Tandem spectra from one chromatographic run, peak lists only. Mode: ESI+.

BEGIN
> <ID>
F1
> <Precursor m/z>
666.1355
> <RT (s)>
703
438.2848 | 100 / 417.2451 | 66 / 447.2951 | 59 / 651.4316 | 59 / 533.3262 | 38 /
651.7563 | 37 / 158.9628 | 35
END

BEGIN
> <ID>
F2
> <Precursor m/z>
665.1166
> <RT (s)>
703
409.2625 | 100 / 447.2960 | 97 / 467.8073 | 74 / 438.2845 | 66 / 394.2494 | 64 /
186.1267 | 63 / 389.2459 | 60 / 467.3096 | 56 / 87.0433 | 55 / 621.4236 | 55 /
651.4388 | 55 / 663.4493 | 55
END

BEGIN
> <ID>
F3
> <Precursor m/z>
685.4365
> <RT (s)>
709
685.4365 | 100 / 609.4006 | 1
END

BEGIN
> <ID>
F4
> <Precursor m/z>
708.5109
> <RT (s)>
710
663.4536 | 100 / 607.3919 | 90 / 551.3298 | 80 / 495.2679 | 60 / 608.3944 | 40 /
552.3365 | 39 / 664.4563 | 34 / 496.2679 | 15 / 439.2046 | 12 / 665.4705 | 11 /
609.3996 | 10 / 553.3341 | 9 / 706.4716 | 6
END

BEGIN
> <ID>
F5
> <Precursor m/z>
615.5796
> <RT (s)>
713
615.5806 | 100
END

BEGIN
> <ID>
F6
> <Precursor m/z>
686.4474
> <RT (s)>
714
686.4492 | 100 / 671.4560 | 5 / 670.7842 | 4 / 671.1102 | 3 / 417.2491 | 3 /
452.2847 | 3 / 475.2836 | 3 / 684.4446 | 3 / 452.7855 | 3 / 423.2582 | 3
END

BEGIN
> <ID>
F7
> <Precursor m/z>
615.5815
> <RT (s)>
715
615.5775 | 100
END

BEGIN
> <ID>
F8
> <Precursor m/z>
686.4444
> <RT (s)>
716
686.4497 | 100 / 649.4186 | 7 / 591.3660 | 6 / 671.1246 | 6 / 671.4387 | 6 /
615.4959 | 5 / 475.2892 | 4 / 670.7640 | 4 / 87.0451 | 4 / 539.8534 | 4 /
481.8073 | 4 / 313.2047 | 3 / 447.2907 | 3 / 438.2944 | 3
END

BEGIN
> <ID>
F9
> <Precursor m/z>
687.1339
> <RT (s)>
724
687.1340 | 100 / 685.4351 | 22 / 616.4995 | 16 / 615.4991 | 10 / 117.0888 | 6 /
505.3327 | 4 / 438.7864 | 4 / 447.2884 | 4 / 525.3468 | 3 / 496.3297 | 3
END

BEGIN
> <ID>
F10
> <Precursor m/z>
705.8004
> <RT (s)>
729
705.7985 | 100 / 641.5099 | 47 / 642.5159 | 16 / 690.4620 | 8 / 687.1339 | 7 /
452.2843 | 6 / 394.2387 | 5 / 686.8217 | 4
END

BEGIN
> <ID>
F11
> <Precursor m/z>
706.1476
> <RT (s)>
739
706.1467 | 100 / 380.2227 | 6 / 438.2929 | 5 / 447.2867 | 5
END

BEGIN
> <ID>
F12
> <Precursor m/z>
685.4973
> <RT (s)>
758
617.5153 | 100 / 618.5220 | 23 / 683.4412 | 4
END

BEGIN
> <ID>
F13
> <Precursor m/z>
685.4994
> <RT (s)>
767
617.5113 | 100 / 618.5161 | 30 / 619.5195 | 8 / 90.9761 | 4 / 620.5216 | 3
END

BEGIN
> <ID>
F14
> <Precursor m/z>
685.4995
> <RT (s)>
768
617.5116 | 100 / 618.5158 | 46 / 619.5194 | 10 / 683.4398 | 7 / 90.9740 | 4 /
339.2909 | 2
END

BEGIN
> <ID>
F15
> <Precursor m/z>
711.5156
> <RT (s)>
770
643.5281 | 100 / 644.5305 | 45 / 645.5314 | 15 / 339.2898 | 4
END

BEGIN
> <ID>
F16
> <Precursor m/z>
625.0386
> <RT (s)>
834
622.0289 | 100 / 623.0316 | 17 / 540.0057 | 11 / 477.9898 | 4 / 558.0161 | 3 /
475.9944 | 2 / 455.9870 | 2 / 393.9712 | 2
END

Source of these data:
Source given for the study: food metagenome
MS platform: maXis
Study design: Untargeted metabolomics of a plate of diverse complex foods from the Global FoodOmics project, extracted with ethanol. The runs cover many different foods with no controlled comparison, plus solvent blanks and a standard mix.
Preparation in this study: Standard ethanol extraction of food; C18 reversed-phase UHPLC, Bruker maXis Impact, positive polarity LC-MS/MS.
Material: Pork_NS_as_to_cut_cooked_NS_as_to_fat_eaten
Extract: ethanol
Method: C18 RP-UHPLC, maXis Impact, positive LC-MS/MS
Study: GFOP - Food - Plate13 complex
Keywords: Global FoodOmics, GFOP, food, complex foods, metabolome, microbiome
